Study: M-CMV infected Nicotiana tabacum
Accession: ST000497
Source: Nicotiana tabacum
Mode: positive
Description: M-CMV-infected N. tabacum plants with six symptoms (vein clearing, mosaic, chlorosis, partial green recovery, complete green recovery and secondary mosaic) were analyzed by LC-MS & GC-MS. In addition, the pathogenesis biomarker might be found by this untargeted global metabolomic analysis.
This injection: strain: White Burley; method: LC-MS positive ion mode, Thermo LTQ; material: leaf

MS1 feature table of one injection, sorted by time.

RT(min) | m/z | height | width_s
0.02 | 156.9 | 6.6e4 | 2
0.02 | 177.9 | 4.2e4 | 2
0.02 | 296.8 | 3.5e4 | 2
0.02 | 265.0 | 2.7e4 | 2
0.02 | 364.9 | 1.9e4 | 3
0.02 | 379.1 | 1.6e4 | 2
0.34 | 195.3 | 2.2e4 | 5
0.41 | 295.8 | 2.6e4 | 14
0.51 | 276.2 | 1.3e4 | 2
0.52 | 203.1 | 4.5e4 | 5
0.52 | 677.1 | 2.2e4 | 4
0.52 | 421.5 | 1.2e4 | 3
0.52 | 286.2 | 1.2e4 | 2
0.52 | 492.2 | 1.2e4 | 2
0.53 | 576.3 | 3.6e4 | 3
0.53 | 525.9 | 2.2e4 | 3
0.53 | 546.6 | 2.2e4 | 4
0.53 | 265.3 | 1.9e4 | 4
0.53 | 481.9 | 1.9e4 | 2
0.53 | 522.9 | 1.8e4 | 2
0.53 | 852.8 | 1.7e4 | 2
0.53 | 504.5 | 1.6e4 | 3
0.53 | 656.4 | 1.3e4 | 1
0.53 | 447.0 | 1.2e4 | 1
0.53 | 245.0 | 1.2e4 | 3
0.53 | 318.3 | 1.1e4 | 2
0.53 | 268.8 | 2.8e4 | 6
0.53 | 765.8 | 2.4e4 | 3
0.53 | 511.6 | 2.4e4 | 3
0.53 | 434.8 | 2.2e4 | 3
0.53 | 661.6 | 2.2e4 | 2
0.53 | 295.2 | 2.0e4 | 2
0.53 | 689.7 | 2.0e4 | 1
0.53 | 486.0 | 1.5e4 | 2
0.53 | 797.8 | 1.5e4 | 3
0.53 | 257.1 | 1.1e4 | 3
0.54 | 155.0 | 6.0e4 | 6
0.54 | 198.6 | 5.7e4 | 2
0.54 | 548.7 | 3.7e4 | 4
0.54 | 538.6 | 3.6e4 | 3
